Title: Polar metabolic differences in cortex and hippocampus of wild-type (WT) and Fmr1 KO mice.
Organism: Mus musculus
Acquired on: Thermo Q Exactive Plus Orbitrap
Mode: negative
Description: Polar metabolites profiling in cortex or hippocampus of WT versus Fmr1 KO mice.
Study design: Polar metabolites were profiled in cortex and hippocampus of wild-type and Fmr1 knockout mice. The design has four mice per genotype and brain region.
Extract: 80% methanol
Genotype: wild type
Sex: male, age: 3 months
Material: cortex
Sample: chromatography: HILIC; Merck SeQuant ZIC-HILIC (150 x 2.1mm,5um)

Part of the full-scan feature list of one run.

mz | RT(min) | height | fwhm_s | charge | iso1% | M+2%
121.051 | 2.46 | 3.8e5 | 28 | - | - | -
157.051 | 2.46 | 3.7e5 | 13 | - | - | -
92.024 | 2.46 | 3.6e5 | 10 | - | - | -
105.045 | 2.46 | 3.6e5 | 26 | - | - | -
134.035 | 2.46 | 3.5e5 | 32 | - | - | -
159.067 | 2.46 | 3.4e5 | 9 | - | - | -
150.066 | 2.46 | 3.2e5 | 13 | - | - | -
136.051 | 2.46 | 3.2e5 | 10 | - | - | -
133.051 | 2.46 | 3.2e5 | 9 | - | - | -
123.055 | 2.46 | 3.0e5 | 15 | - | - | -
163.062 | 2.46 | 2.9e5 | 9 | - | - | -
186.078 | 2.46 | 2.9e5 | 9 | - | - | -
122.035 | 2.46 | 2.9e5 | 9 | - | - | -
147.067 | 2.46 | 2.8e5 | 13 | - | - | -
107.024 | 2.46 | 2.6e5 | 9 | - | - | -
82.040 | 2.46 | 2.6e5 | 31 | - | - | -
162.066 | 2.46 | 2.2e5 | 13 | - | - | -
175.062 | 2.46 | 2.2e5 | 13 | - | - | -
124.050 | 2.46 | 2.1e5 | 15 | - | - | -
144.056 | 2.46 | 1.9e5 | 28 | - | - | -
198.078 | 2.46 | 1.8e5 | 13 | - | - | -
177.077 | 2.46 | 1.8e5 | 9 | - | - | -
189.077 | 2.46 | 1.6e5 | 28 | - | - | -
138.066 | 2.46 | 1.5e5 | 9 | - | - | -
172.062 | 2.46 | 1.5e5 | 9 | - | - | -
149.046 | 2.46 | 1.4e5 | 15 | - | - | -
187.062 | 2.46 | 1.4e5 | 9 | - | - | -
173.046 | 2.46 | 1.4e5 | 13 | - | - | -
95.024 | 2.46 | 1.3e5 | 13 | - | - | -
160.051 | 2.46 | 1.2e5 | 13 | - | - | -
134.071 | 2.46 | 1.2e5 | 7 | - | - | -
202.073 | 2.46 | 1.2e5 | 7 | - | - | -
116.024 | 2.46 | 1.1e5 | 9 | - | - | -
190.073 | 2.46 | 1.1e5 | 7 | - | - | -
210.078 | 2.46 | 1.1e5 | 13 | - | - | -
96.055 | 2.46 | 1.1e5 | 6 | - | - | -
216.089 | 2.46 | 1.1e5 | 9 | - | - | -
161.082 | 2.46 | 1.1e5 | 13 | - | - | -
184.062 | 2.46 | 9.8e4 | 10 | - | - | -
228.089 | 2.46 | 9.7e4 | 3 | - | - | -
119.024 | 2.46 | 9.7e4 | 15 | - | - | -
111.055 | 2.46 | 9.5e4 | 20 | - | - | -
200.094 | 2.46 | 9.1e4 | 12 | - | - | -
174.078 | 2.46 | 8.9e4 | 9 | - | - | -
158.046 | 2.46 | 8.8e4 | 7 | - | - | -
214.073 | 2.46 | 8.7e4 | 12 | - | - | -
191.057 | 2.46 | 8.5e4 | 62 | - | - | -
152.046 | 2.46 | 8.5e4 | 10 | - | - | -
203.093 | 2.46 | 8.5e4 | 7 | - | - | -
119.060 | 2.46 | 8.4e4 | 13 | - | - | -
156.056 | 2.46 | 8.2e4 | 7 | - | - | -
201.077 | 2.46 | 8.1e4 | 9 | - | - | -
162.078 | 2.46 | 7.9e4 | 6 | - | - | -
212.094 | 2.46 | 7.5e4 | 13 | - | - | -
188.093 | 2.46 | 7.4e4 | 29 | - | - | -
237.089 | 2.46 | 7.3e4 | 8 | 1 | 6 | -
135.067 | 2.46 | 7.3e4 | 13 | - | - | -
174.066 | 2.46 | 6.9e4 | 13 | - | - | -
158.071 | 2.46 | 6.8e4 | 23 | - | - | -
200.057 | 2.46 | 6.6e4 | 6 | - | - | -
138.030 | 2.46 | 6.5e4 | 12 | - | - | -
204.088 | 2.46 | 6.5e4 | 7 | - | - | -
167.057 | 2.46 | 6.5e4 | 193 | - | - | -
166.061 | 2.46 | 6.4e4 | 12 | - | - | -
139.050 | 2.46 | 6.3e4 | 10 | - | - | -
160.062 | 2.46 | 5.9e4 | 6 | - | - | -
191.093 | 2.46 | 5.9e4 | 32 | - | - | -
159.030 | 2.46 | 5.7e4 | 9 | - | - | -
110.043 | 2.46 | 5.6e4 | 26 | - | - | -
243.100 | 2.46 | 5.4e4 | 8 | - | - | -
227.105 | 2.46 | 5.3e4 | 3 | - | - | -
179.057 | 2.46 | 5.2e4 | 7 | - | - | -
142.040 | 2.46 | 5.2e4 | 12 | - | - | -
176.082 | 2.46 | 5.1e4 | 9 | - | - | -
169.051 | 2.46 | 5.1e4 | 7 | - | - | -
151.061 | 2.46 | 5.0e4 | 7 | - | - | -
155.035 | 2.46 | 4.9e4 | 6 | - | - | -
178.061 | 2.46 | 4.8e4 | 13 | - | - | -
201.089 | 2.46 | 4.2e4 | 6 | - | - | -
187.073 | 2.46 | 4.1e4 | 6 | - | - | -
176.057 | 2.46 | 4.0e4 | 6 | - | - | -
205.073 | 2.46 | 4.0e4 | 7 | - | - | -
158.035 | 2.46 | 3.9e4 | 12 | - | - | -
98.035 | 2.46 | 3.7e4 | 7 | - | - | -
255.100 | 2.46 | 3.7e4 | 13 | - | - | -
229.084 | 2.46 | 3.7e4 | 3 | - | - | -
74.989 | 2.51 | 4.1e4 | 46 | - | - | -
904.468 | 2.53 | 4.6e4 | 12 | - | - | -
123.044 | 2.56 | 1.6e5 | 22 | - | - | -
82.028 | 2.58 | 2.5e5 | 7 | - | - | -
169.051 | 2.61 | 4.6e4 | 38 | - | - | -
115.029 | 2.61 | 4.3e4 | 10 | - | - | -
76.969 | 2.63 | 3.7e5 | 10 | - | - | -
928.974 | 2.63 | 5.6e4 | 44 | - | - | -
123.019 | 2.63 | 5.1e4 | 12 | - | - | -
158.035 | 2.63 | 4.5e4 | 12 | - | - | -
120.019 | 2.65 | 6.4e4 | 20 | - | - | -
188.057 | 2.65 | 5.9e4 | 13 | - | - | -
147.030 | 2.65 | 5.1e4 | 17 | - | - | -
98.035 | 2.65 | 3.9e4 | 7 | - | - | -
125.034 | 2.70 | 3.3e5 | 10 | - | - | -
146.054 | 2.70 | 5.1e4 | 19 | - | - | -
155.035 | 2.70 | 4.9e4 | 19 | - | - | -
240.089 | 2.70 | 4.7e4 | 3 | - | - | -
199.073 | 2.70 | 4.1e4 | 10 | - | - | -
135.019 | 2.70 | 3.9e4 | 10 | - | - | -
121.040 | 2.73 | 3.1e5 | 10 | - | - | -
143.107 | 2.73 | 2.7e5 | 12 | - | - | -
134.046 | 2.73 | 1.0e5 | 15 | - | - | -
153.991 | 2.73 | 5.1e4 | 159 | - | - | -
172.957 | 2.73 | 4.8e4 | 44 | - | - | -
135.944 | 2.73 | 4.2e4 | 58 | - | - | -
173.986 | 2.73 | 3.8e4 | 15 | - | - | -
76.969 | 2.75 | 3.9e5 | 12 | - | - | -
903.464 | 2.75 | 7.8e4 | 59 | - | - | -
929.474 | 2.75 | 4.0e4 | 12 | - | - | -
82.028 | 2.80 | 3.4e5 | 13 | - | - | -
105.045 | 2.80 | 2.6e5 | 16 | - | - | -
99.019 | 2.80 | 1.1e5 | 7 | - | - | -
160.062 | 2.80 | 4.8e4 | 7 | - | - | -
132.019 | 2.80 | 4.3e4 | 16 | - | - | -
100.984 | 2.82 | 3.7e4 | 30 | - | - | -
91.029 | 2.85 | 2.9e5 | 6 | - | - | -
117.054 | 2.85 | 1.6e5 | 9 | - | - | -
188.986 | 2.85 | 9.6e4 | 14 | - | - | -
101.060 | 2.87 | 1.6e5 | 84 | - | - | -
78.744 | 2.87 | 5.6e4 | 4 | - | - | -
182.988 | 2.87 | 5.3e4 | 129 | - | - | -
127.075 | 2.87 | 4.2e4 | 88 | - | - | -
78.707 | 2.89 | 6.0e4 | 4 | - | - | -
78.781 | 2.89 | 4.0e4 | 9 | - | - | -
76.969 | 2.92 | 3.9e5 | 6 | - | - | -
710.021 | 2.92 | 6.0e4 | 17 | - | - | -
82.028 | 2.94 | 2.4e5 | 19 | - | - | -
709.687 | 2.94 | 2.1e5 | 19 | - | - | -
122.043 | 2.94 | 1.5e5 | 10 | - | - | -
78.744 | 2.94 | 7.8e4 | 9 | - | - | -
93.016 | 2.94 | 4.2e4 | 124 | - | - | -
718.362 | 2.97 | 1.6e5 | 17 | - | - | -
708.012 | 2.97 | 1.2e5 | 22 | - | - | -
718.697 | 2.97 | 8.0e4 | 20 | - | - | -
186.114 | 2.99 | 3.9e4 | 107 | - | - | -
121.028 | 3.01 | 3.5e5 | 110 | - | - | -
707.678 | 3.01 | 1.2e5 | 16 | - | - | -
183.067 | 3.01 | 9.1e4 | 17 | - | - | -
154.086 | 3.01 | 7.4e4 | 221 | - | - | -
211.073 | 3.01 | 5.4e4 | 10 | - | - | -
115.029 | 3.01 | 5.1e4 | 7 | - | - | -
127.050 | 3.01 | 5.0e4 | 51 | - | - | -
155.035 | 3.01 | 4.3e4 | 10 | - | - | -
151.061 | 3.01 | 4.1e4 | 19 | - | - | -
199.073 | 3.01 | 4.1e4 | 24 | - | - | -
699.006 | 3.01 | 4.1e4 | 11 | - | - | -
624.789 | 3.04 | 6.4e4 | 9 | 2 | 85 | -
621.545 | 3.04 | 1.3e5 | 7 | - | - | -
277.060 | 3.04 | 4.8e4 | 26 | - | - | -
76.969 | 3.06 | 3.9e5 | 9 | - | - | -
621.294 | 3.06 | 8.6e4 | 7 | 2 | 90 | -
625.040 | 3.06 | 7.4e4 | 9 | 2 | 39 | -
255.228 | 3.06 | 4.2e4 | 7 | - | - | -
614.537 | 3.07 | 3.7e5 | 7 | 2 | 39 | -
614.287 | 3.07 | 2.9e5 | 7 | 2 | 91 | -
622.047 | 3.07 | 4.5e4 | 10 | - | - | -
819.386 | 3.09 | 9.0e4 | 7 | 3 | 124 | -
91.029 | 3.11 | 3.3e5 | 7 | - | - | -
190.054 | 3.11 | 3.0e5 | 58 | - | - | -
241.083 | 3.11 | 1.7e5 | 32 | - | - | -
148.062 | 3.11 | 4.1e4 | 13 | - | - | -
121.028 | 3.13 | 3.8e5 | 33 | - | - | -
218.049 | 3.13 | 1.5e5 | 39 | - | - | -
151.039 | 3.13 | 4.2e4 | 98 | - | - | -
158.081 | 3.16 | 4.6e4 | 58 | - | - | -
134.046 | 3.21 | 1.3e5 | 16 | - | - | -
213.143 | 3.21 | 3.9e4 | 13 | - | - | -
76.969 | 3.23 | 3.8e5 | 7 | - | - | -
213.089 | 3.25 | 1.2e5 | 52 | - | - | -
135.055 | 3.25 | 8.3e4 | 45 | - | - | -
199.073 | 3.25 | 4.1e4 | 6 | - | - | -
127.014 | 3.25 | 3.7e4 | 13 | - | - | -
84.008 | 3.25 | 3.7e4 | 111 | - | - | -
120.056 | 3.28 | 3.9e5 | 33 | - | - | -
82.028 | 3.28 | 3.7e5 | 10 | - | - | -
105.045 | 3.28 | 3.5e5 | 39 | - | - | -
134.035 | 3.28 | 3.4e5 | 49 | - | - | -
118.040 | 3.28 | 3.4e5 | 23 | - | - | -
150.066 | 3.28 | 3.0e5 | 7 | - | - | -
143.107 | 3.28 | 2.5e5 | 10 | - | - | -
124.050 | 3.28 | 2.3e5 | 6 | - | - | -
107.043 | 3.28 | 2.3e5 | 29 | 1 | 12 | -
81.044 | 3.28 | 2.1e5 | 52 | - | - | -
146.071 | 3.28 | 2.1e5 | 48 | - | - | -
110.035 | 3.28 | 1.8e5 | 26 | - | - | -
114.018 | 3.28 | 1.8e5 | 6 | - | - | -
108.019 | 3.28 | 1.6e5 | 67 | - | - | -
86.023 | 3.28 | 1.3e5 | 10 | - | - | -
146.035 | 3.28 | 1.3e5 | 7 | - | - | -
111.019 | 3.28 | 1.3e5 | 36 | - | - | -
108.055 | 3.28 | 1.0e5 | 52 | - | - | -
161.046 | 3.28 | 1.0e5 | 9 | - | - | -
165.077 | 3.28 | 1.0e5 | 16 | - | - | -
